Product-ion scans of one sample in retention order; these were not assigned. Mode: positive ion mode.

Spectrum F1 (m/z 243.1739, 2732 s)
MZ	Abund
173.0957	1.000
243.1737	0.871
174.0990	0.106
187.1113	0.094
95.0858	0.059
179.9902	0.042
109.1013	0.034
81.0703	0.027
201.1270	0.025
159.0801	0.020

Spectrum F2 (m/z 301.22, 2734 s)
MZ	Abund
283.0595	1.000
284.0628	0.169
269.0439	0.157
301.2156	0.149
283.1686	0.081
283.2047	0.041
270.0470	0.026
95.0858	0.022

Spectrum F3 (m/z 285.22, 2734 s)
MZ	Abund
215.1061	1.000
216.1094	0.116
229.1217	0.104
173.0594	0.060
267.1736	0.055
257.1893	0.047
285.2197	0.040
243.1376	0.040
267.2097	0.039
187.0750	0.038
211.1476	0.038
225.1633	0.035
197.0957	0.033
225.1268	0.030
147.0800	0.027
187.1114	0.024
205.1218	0.024
200.0827	0.024
169.1007	0.020

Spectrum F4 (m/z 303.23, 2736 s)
MZ	Abund
215.1062	1.000
285.1843	0.263
216.1095	0.139
229.1218	0.081
286.1877	0.053
243.1739	0.047
173.0594	0.046
243.1376	0.034
285.2196	0.031
205.1219	0.030
257.1894	0.028
187.0750	0.025
147.0802	0.025
173.0958	0.020

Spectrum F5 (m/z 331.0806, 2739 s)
MZ	Abund
272.0670	1.000
299.0541	0.791
287.0905	0.733
300.0574	0.139
273.0705	0.137
288.0938	0.111
255.0645	0.083
271.0594	0.035
244.0724	0.035
227.0698	0.033
256.0715	0.021

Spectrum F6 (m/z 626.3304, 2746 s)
MZ	Abund
218.0807	1.000
308.2573	0.199
195.0284	0.198
219.0649	0.135
219.0841	0.112
209.0440	0.092
458.2897	0.087
163.0750	0.077
297.0746	0.050
175.0749	0.047
151.0389	0.045
97.1014	0.044
305.2079	0.043
325.1768	0.042
69.0705	0.041
309.2612	0.038
323.2568	0.038
83.0859	0.036
240.2317	0.031
339.0843	0.027
111.1169	0.025
192.1014	0.023

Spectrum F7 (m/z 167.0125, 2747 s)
MZ	Abund
84.9601	1.000
102.9704	0.292
125.9861	0.139
120.9807	0.065
102.0221	0.042
111.0206	0.037
143.9965	0.036
93.9843	0.028
124.0868	0.028
84.0117	0.022

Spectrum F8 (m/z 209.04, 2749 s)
MZ	Abund
84.9600	1.000
125.9861	0.440
102.9704	0.264
209.0439	0.242
143.9964	0.110
120.9807	0.062
145.0090	0.040
126.9894	0.034
85.9634	0.023

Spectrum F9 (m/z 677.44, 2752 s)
MZ	Abund
343.2229	1.000
357.2021	0.656
193.0491	0.578
339.1919	0.422
209.0440	0.323
321.1808	0.217
181.0490	0.202
313.0695	0.178
344.2264	0.134
163.0384	0.100
358.2059	0.099
184.0729	0.090
197.0436	0.087
340.1950	0.063
153.0541	0.056
209.1167	0.050
194.0525	0.048
179.0332	0.047
285.0749	0.047
322.1843	0.045
135.0801	0.039
183.0648	0.038

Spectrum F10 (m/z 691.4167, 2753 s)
MZ	Abund
357.2024	1.000
339.1918	0.660
321.1814	0.340
358.2060	0.157
340.1962	0.107
184.0731	0.103
343.2238	0.057
322.1847	0.050
209.0440	0.041

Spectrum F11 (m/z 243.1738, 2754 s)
MZ	Abund
173.0956	1.000
243.1736	0.843
174.0989	0.107
187.1112	0.091
179.9902	0.049
95.0858	0.048
183.1164	0.037
81.0703	0.031
197.1320	0.031
109.1012	0.029
201.1267	0.028
83.0859	0.026
225.1632	0.022
180.0977	0.021
161.0117	0.020

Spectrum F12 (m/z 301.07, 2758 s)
MZ	Abund
283.0592	1.000
264.1821	0.280
282.1926	0.278
175.1477	0.273
269.0437	0.205
121.1000	0.181
284.0626	0.155
283.1685	0.148
226.1301	0.136
240.1821	0.110
238.1665	0.076
241.1583	0.066
176.1509	0.063
208.1195	0.063
240.1458	0.062
244.1406	0.060
133.0998	0.059
198.1353	0.057
173.1321	0.056
245.1165	0.055
254.1977	0.055
222.1352	0.052

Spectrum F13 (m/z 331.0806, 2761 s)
MZ	Abund
272.0670	1.000
299.0541	0.817
287.0905	0.793
273.0705	0.144
300.0575	0.133
288.0939	0.120
255.0645	0.078
91.0545	0.072
98.9844	0.064
271.0593	0.059
171.1010	0.041
243.0647	0.037
227.0697	0.037
173.1320	0.035
244.0726	0.033
331.0799	0.032
149.0230	0.032
97.1014	0.029
81.0703	0.029
119.0854	0.028
125.0960	0.028
95.0858	0.026

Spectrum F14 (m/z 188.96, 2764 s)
MZ	Abund
106.9047	1.000
147.9307	0.899
149.0230	0.333
165.9414	0.026
173.0831	0.023

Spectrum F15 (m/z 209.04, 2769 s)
MZ	Abund
84.9601	1.000
125.9862	0.453
102.9705	0.272
143.9966	0.107
120.9808	0.056
145.0092	0.050
126.9894	0.033
195.0285	0.024
85.9634	0.021

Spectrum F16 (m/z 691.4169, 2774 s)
MZ	Abund
339.1917	1.000
357.2024	0.840
184.0729	0.260
340.1955	0.190
321.1818	0.175
358.2052	0.140
265.1554	0.029
291.7816	0.023

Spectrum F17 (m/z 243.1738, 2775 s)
MZ	Abund
173.0957	1.000
243.1738	0.777
174.0990	0.110
187.1114	0.082
201.1271	0.025

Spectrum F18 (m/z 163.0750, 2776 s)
MZ	Abund
100.0246	1.000
82.0142	0.636
105.0337	0.585
163.0750	0.344
89.0601	0.285
123.0403	0.156
57.0706	0.119
118.0349	0.078
145.0645	0.051
83.0860	0.046
107.0704	0.043
106.0370	0.038
107.0857	0.029
119.0541	0.022
101.0963	0.020

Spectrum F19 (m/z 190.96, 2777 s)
MZ	Abund
108.9043	1.000
149.9304	0.945
149.0230	0.782
128.0191	0.348
110.0088	0.240
59.0498	0.098
150.0263	0.096
105.9631	0.037
100.0246	0.030
173.0956	0.028
151.0349	0.027
167.9409	0.026
82.0142	0.024
149.0435	0.021
150.9337	0.020

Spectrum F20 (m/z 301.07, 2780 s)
MZ	Abund
269.0436	1.000
283.0592	0.296
270.0470	0.138
284.0627	0.043
283.1686	0.033
301.0701	0.021

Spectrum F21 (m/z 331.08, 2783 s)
MZ	Abund
98.9843	1.000
299.0539	0.728
272.0669	0.702
287.0904	0.495
91.0545	0.155
300.0572	0.112
273.0703	0.094
240.2677	0.090
288.0938	0.075
255.0645	0.050
149.0230	0.045
271.0591	0.037
176.9886	0.036
173.1319	0.036
119.0854	0.031
81.0703	0.030
227.0694	0.030
331.0800	0.028
95.0858	0.028
231.0642	0.022
267.1729	0.022
244.0721	0.021

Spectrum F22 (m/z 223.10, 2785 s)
MZ	Abund
149.0229	1.000
177.0541	0.118
150.0262	0.060
185.0350	0.037
173.0260	0.028
141.9582	0.022

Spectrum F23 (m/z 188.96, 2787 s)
MZ	Abund
106.9046	1.000
147.9306	0.975
149.0229	0.435
165.9411	0.027

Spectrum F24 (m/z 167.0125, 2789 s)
MZ	Abund
84.9601	1.000
102.9704	0.286
125.9861	0.152
120.9808	0.065
102.0221	0.050
93.9844	0.048
111.0206	0.047
124.0868	0.044
84.0117	0.036
143.9965	0.032
107.0856	0.027

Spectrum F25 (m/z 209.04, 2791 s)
MZ	Abund
84.9600	1.000
125.9861	0.419
102.9704	0.245
209.0439	0.177
143.9964	0.100
120.9807	0.058
145.0090	0.035
126.9894	0.028
85.9634	0.022

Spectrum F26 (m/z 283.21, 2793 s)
MZ	Abund
95.0858	1.000
209.1319	0.963
241.1218	0.890
265.1944	0.888
213.1270	0.877
265.1581	0.787
213.0907	0.756
195.1165	0.698
227.1426	0.678
81.0704	0.635
255.2100	0.599
109.1013	0.581
185.1323	0.564
223.1476	0.546
241.1581	0.533
171.1166	0.510
199.1479	0.495
197.1322	0.487
255.1739	0.473
183.1164	0.466
121.1012	0.465
199.1114	0.449

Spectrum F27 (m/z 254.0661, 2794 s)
MZ	Abund
167.9931	1.000
236.0555	0.209
183.1164	0.152
168.9970	0.058
87.0808	0.054
254.0661	0.054
69.0704	0.052
95.0858	0.037
183.0112	0.036
184.1197	0.035
109.1012	0.031
81.0703	0.030
197.1320	0.025
121.1010	0.023
237.0593	0.023
107.0857	0.020

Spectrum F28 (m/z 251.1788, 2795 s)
MZ	Abund
181.0146	1.000
197.0277	0.569
188.0224	0.478
172.0093	0.376
251.1786	0.247
149.0229	0.204
181.1006	0.135
190.0199	0.118
179.0172	0.098
163.0041	0.078
98.9844	0.078
209.1319	0.069
223.1111	0.065
59.0498	0.052
206.0330	0.049
195.1163	0.040
170.0119	0.033
153.9987	0.032
56.9655	0.028
241.9868	0.026
206.0461	0.022
177.0541	0.021

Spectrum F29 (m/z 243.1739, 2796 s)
MZ	Abund
173.0957	1.000
243.1737	0.835
174.0990	0.115
187.1113	0.086
179.9902	0.085
196.0420	0.036
161.0118	0.027
203.0759	0.025
179.9808	0.024
185.0354	0.023
95.0858	0.022
201.1269	0.021

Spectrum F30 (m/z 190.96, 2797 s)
MZ	Abund
108.9042	1.000
149.9303	0.966
149.0229	0.749
128.0190	0.457
110.0087	0.298
150.0262	0.102
59.0498	0.072
151.0346	0.050
100.0245	0.036
167.9408	0.029
105.9630	0.029
82.0141	0.027
190.9566	0.025
106.9046	0.024
121.0282	0.021
173.0956	0.021

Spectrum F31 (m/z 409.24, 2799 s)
MZ	Abund
183.1164	1.000
105.0700	0.780
237.1632	0.764
239.1786	0.725
81.0703	0.614
91.0545	0.613
209.1320	0.602
159.1164	0.572
171.1164	0.571
79.0547	0.543
267.1735	0.537
107.0856	0.521
135.0800	0.510
95.0858	0.493
169.1006	0.459
93.0702	0.448
157.1010	0.447
197.1320	0.445
211.1474	0.430
195.1165	0.413
223.1474	0.409
185.1320	0.401

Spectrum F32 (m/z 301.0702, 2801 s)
MZ	Abund
269.0434	1.000
270.0467	0.145
283.0590	0.118

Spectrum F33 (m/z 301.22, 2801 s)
MZ	Abund
269.0436	1.000
270.0469	0.155
283.0592	0.131
284.0626	0.023
271.2046	0.023
283.2050	0.021

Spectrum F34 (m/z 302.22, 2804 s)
MZ	Abund
270.0469	1.000
269.0436	0.231
302.2187	0.178
284.0626	0.158
215.1060	0.152
271.0491	0.136
285.1841	0.091
243.1737	0.087
271.2047	0.080
283.2048	0.070
109.1012	0.056
253.1942	0.052
95.0858	0.049
272.2080	0.045
255.2101	0.044
133.1008	0.042
183.1163	0.041
201.1268	0.039
284.2083	0.038
81.0702	0.036
121.1010	0.033
159.1165	0.033

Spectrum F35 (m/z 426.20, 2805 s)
MZ	Abund
227.0826	1.000
135.0801	0.220
228.0859	0.106
223.1322	0.081

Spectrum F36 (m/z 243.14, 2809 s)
MZ	Abund
173.0956	1.000
197.1319	0.347
243.1374	0.305
187.1112	0.175
225.1267	0.128
207.1163	0.099
174.0990	0.097
179.9902	0.093
199.1112	0.066
198.1351	0.052
95.0858	0.046
201.1270	0.041
215.1423	0.039
169.1006	0.036
183.1166	0.034
161.0116	0.034
213.1265	0.032
203.0753	0.028
81.0703	0.028
179.9807	0.027
225.1631	0.025
109.1012	0.025

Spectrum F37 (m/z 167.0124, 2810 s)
MZ	Abund
84.9600	1.000
102.9704	0.297
125.9860	0.139
120.9807	0.071
102.0220	0.047
93.9843	0.043
111.0206	0.042
124.0868	0.039
143.9964	0.034
84.0117	0.030
107.0856	0.025

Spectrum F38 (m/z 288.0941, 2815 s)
MZ	Abund
272.0670	1.000
288.0937	0.874
273.0703	0.291
243.0646	0.034
274.0725	0.029
69.0704	0.029
269.1891	0.023
111.1169	0.021

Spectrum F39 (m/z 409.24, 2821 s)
MZ	Abund
135.0802	1.000
183.1165	0.991
227.0827	0.964
105.0700	0.866
239.1788	0.828
171.1165	0.797
209.1321	0.795
197.1321	0.688
91.0545	0.671
237.1632	0.659
267.1736	0.623
223.1475	0.617
107.0857	0.601
81.0703	0.551
211.1475	0.551
79.0547	0.544
195.1165	0.499
157.1008	0.479
249.1630	0.478
169.1008	0.478
185.1322	0.474
159.1165	0.462

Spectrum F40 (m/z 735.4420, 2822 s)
MZ	Abund
357.2021	1.000
339.1918	0.275
401.2293	0.233
358.2060	0.155
402.2325	0.053
184.0728	0.041
340.1965	0.038

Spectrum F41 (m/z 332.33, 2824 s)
MZ	Abund
300.0574	1.000
332.3297	0.762
240.2679	0.228
91.0545	0.218
301.0597	0.138
209.0439	0.111
299.0541	0.076
315.1946	0.075
58.0658	0.054
279.2310	0.041
269.1893	0.038
95.0858	0.037
241.2714	0.033
109.1012	0.033
273.0702	0.032
81.0703	0.028
251.1787	0.025
288.0938	0.024
173.1321	0.023
201.1271	0.022
119.0854	0.022
287.1998	0.021

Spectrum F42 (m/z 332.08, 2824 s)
MZ	Abund
299.0540	1.000
300.0573	0.331
240.2677	0.065
91.0545	0.063
301.0592	0.038
272.0670	0.034
209.0438	0.034
287.0903	0.022
243.0645	0.021

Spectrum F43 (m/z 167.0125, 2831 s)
MZ	Abund
84.9601	1.000
102.9704	0.292
125.9861	0.141
120.9807	0.068
102.0221	0.035
111.0206	0.035
143.9965	0.035
124.0868	0.035
93.9843	0.027
84.0117	0.026
107.0856	0.025

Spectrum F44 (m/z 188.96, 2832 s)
MZ	Abund
147.9307	1.000
106.9046	0.981
149.0229	0.425
165.9411	0.024

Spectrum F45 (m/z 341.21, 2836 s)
MZ	Abund
247.0510	1.000
323.1992	0.986
301.1404	0.933
187.1477	0.675
109.1012	0.672
81.0703	0.623
111.0805	0.584
95.0857	0.541
277.1940	0.498
171.1165	0.495
121.1011	0.483
267.1372	0.478
341.2088	0.476
221.1318	0.475
223.1474	0.461
107.0856	0.459
305.1888	0.451
159.1163	0.437
119.0854	0.420
195.1165	0.416
185.1320	0.404
249.1265	0.404

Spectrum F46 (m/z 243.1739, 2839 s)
MZ	Abund
173.0957	1.000
243.1737	0.892
187.1113	0.115
179.9902	0.113
174.0990	0.108
197.1321	0.077
95.0858	0.054
161.0116	0.047
225.1267	0.045
179.9809	0.041
203.0754	0.037
81.0703	0.035
207.1161	0.029
109.1013	0.028
83.0860	0.027
203.0586	0.026
201.1271	0.025
225.1635	0.022
188.1146	0.022
123.0802	0.022
215.1425	0.021
50.9219	0.020

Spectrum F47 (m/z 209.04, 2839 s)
MZ	Abund
84.9601	1.000
125.9861	0.441
102.9704	0.280
209.0439	0.223
143.9964	0.116
120.9807	0.059
145.0090	0.039
56.9655	0.035
97.9915	0.033
126.9894	0.031
85.9634	0.022

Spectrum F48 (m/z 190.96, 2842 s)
MZ	Abund
108.9042	1.000
149.9303	0.928
149.0229	0.798
128.0190	0.287
110.0087	0.211
150.0262	0.099
59.0498	0.079
151.0347	0.031
100.0245	0.029
167.9407	0.024
121.0283	0.024
82.0142	0.023

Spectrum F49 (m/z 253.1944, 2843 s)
MZ	Abund
183.1163	1.000
253.1942	0.316
184.1196	0.120
197.1318	0.095
109.1012	0.044
95.0857	0.043
81.0703	0.042
189.0847	0.035
169.1005	0.033
83.0859	0.027
195.1375	0.026
121.1010	0.026
225.1267	0.026
149.1320	0.025
207.1161	0.025
211.1477	0.024
107.0855	0.024
167.9934	0.023
133.1008	0.021
197.1174	0.021

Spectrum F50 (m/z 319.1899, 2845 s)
MZ	Abund
268.1815	1.000
301.1790	0.382
253.1580	0.366
269.1848	0.163
215.1062	0.134
241.1581	0.122
302.1824	0.076
259.1688	0.066
254.1614	0.064
284.1762	0.059
283.1687	0.050
116.0706	0.034
269.1532	0.032
255.1738	0.031
259.2050	0.030
267.1738	0.030
157.0493	0.027
123.1167	0.027
239.1423	0.025
301.2150	0.025
81.0703	0.024
242.1616	0.021

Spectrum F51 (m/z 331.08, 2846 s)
MZ	Abund
299.0539	1.000
272.0669	0.170
300.0573	0.155
287.0902	0.128
91.0545	0.084
98.9843	0.065
95.0857	0.043
81.0702	0.039
109.1012	0.038
267.1732	0.033
149.0228	0.032
67.0548	0.028
93.0701	0.024
173.1321	0.024
273.0699	0.023
123.1166	0.022
277.2155	0.022
121.1010	0.021

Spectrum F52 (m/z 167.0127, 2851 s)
MZ	Abund
84.9601	1.000
102.9705	0.250
125.9861	0.140
102.0221	0.068
93.9844	0.064
120.9808	0.057
111.0206	0.055
102.9895	0.054
124.0868	0.053
84.0118	0.048
143.9965	0.037
107.0857	0.031
149.0230	0.021
149.0958	0.020

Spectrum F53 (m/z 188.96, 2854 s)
MZ	Abund
106.9046	1.000
147.9307	0.952
149.0230	0.436
165.9413	0.032
188.9572	0.021

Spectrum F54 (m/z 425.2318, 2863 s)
MZ	Abund
133.0645	1.000
105.0700	0.989
107.0493	0.950
131.0488	0.863
171.1165	0.858
183.1164	0.790
211.1477	0.709
79.0547	0.691
81.0703	0.688
91.0546	0.684
95.0858	0.645
157.1010	0.626
225.1633	0.626
159.1164	0.615
223.1476	0.593
169.1008	0.589
93.0702	0.568
227.1790	0.538
209.1320	0.535
107.0857	0.534
145.1008	0.519
195.1164	0.493

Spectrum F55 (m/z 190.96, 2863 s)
MZ	Abund
108.9043	1.000
149.9304	0.952
149.0230	0.776
128.0191	0.353
110.0088	0.228
150.0263	0.093
59.0498	0.075
151.0347	0.048
190.9569	0.032
100.0245	0.032
167.9409	0.029
106.9047	0.023
105.9631	0.022
82.0142	0.021

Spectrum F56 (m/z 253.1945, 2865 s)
MZ	Abund
183.1164	1.000
253.1943	0.332
184.1197	0.123
197.1320	0.099
95.0857	0.030
225.1480	0.027
169.1008	0.026
81.0703	0.026
211.1478	0.025
189.0846	0.023

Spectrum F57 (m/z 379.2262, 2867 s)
MZ	Abund
133.0645	1.000
105.0700	0.808
171.1163	0.755
81.0703	0.592
209.1320	0.588
119.0491	0.529
197.1320	0.528
255.1735	0.523
235.1474	0.518
183.1165	0.511
95.0858	0.510
242.1657	0.510
169.1009	0.500
223.1476	0.489
261.1632	0.471
79.0547	0.428
227.1788	0.422
225.1636	0.413
91.0545	0.411
107.0856	0.403
237.1632	0.395
299.2005	0.394

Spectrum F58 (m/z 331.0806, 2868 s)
MZ	Abund
231.0646	1.000
299.0542	0.658
272.0671	0.164
317.0646	0.140
287.0907	0.124
232.0680	0.124
271.0594	0.106
300.0576	0.098
91.0546	0.098
98.9844	0.059
149.0231	0.046
81.0703	0.045
109.1013	0.041
95.0858	0.039
243.0646	0.032
135.1166	0.031
123.1167	0.029
173.1321	0.029
67.0548	0.027
273.0705	0.027
119.0854	0.026
107.0857	0.024

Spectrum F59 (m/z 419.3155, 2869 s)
MZ	Abund
149.0230	1.000
71.0861	0.332
57.0706	0.181
85.1016	0.171
108.0445	0.157
319.1931	0.123
86.0968	0.079
337.2026	0.053
81.0703	0.053
150.0267	0.050
95.0858	0.049
155.0097	0.042
109.1013	0.042
119.0490	0.039
135.1165	0.032
281.1886	0.030
67.0548	0.029
83.0859	0.026
69.0704	0.023
243.1626	0.023

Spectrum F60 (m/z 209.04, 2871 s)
MZ	Abund
84.9601	1.000
125.9861	0.475
102.9704	0.309
209.0439	0.224
143.9965	0.128
120.9807	0.075
145.0090	0.045
126.9894	0.031
85.9634	0.023

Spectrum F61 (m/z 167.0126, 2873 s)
MZ	Abund
84.9601	1.000
102.9704	0.292
125.9861	0.137
120.9807	0.067
124.0868	0.041
111.0206	0.041
102.0221	0.035
143.9965	0.033
93.9844	0.027
84.0117	0.022
107.0857	0.022

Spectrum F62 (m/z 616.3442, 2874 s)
MZ	Abund
313.2726	1.000
220.0364	0.257
314.2760	0.152
95.0858	0.070
257.2464	0.055
188.0911	0.050
109.1012	0.044
81.0703	0.041
83.0859	0.037
57.0706	0.034
71.0861	0.028
67.0548	0.027
69.0704	0.025
97.1014	0.023
268.0572	0.021
85.1016	0.021

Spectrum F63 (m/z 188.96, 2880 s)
MZ	Abund
106.9046	1.000
147.9307	0.983
149.0229	0.356
165.9413	0.030
188.9573	0.029
173.0830	0.020

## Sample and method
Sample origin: Aspergillus wentii
Acquired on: Q Exactive
Study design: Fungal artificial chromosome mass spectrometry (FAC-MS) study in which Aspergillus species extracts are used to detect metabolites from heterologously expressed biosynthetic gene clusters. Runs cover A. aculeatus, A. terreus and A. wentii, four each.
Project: FAC-MS A terreus
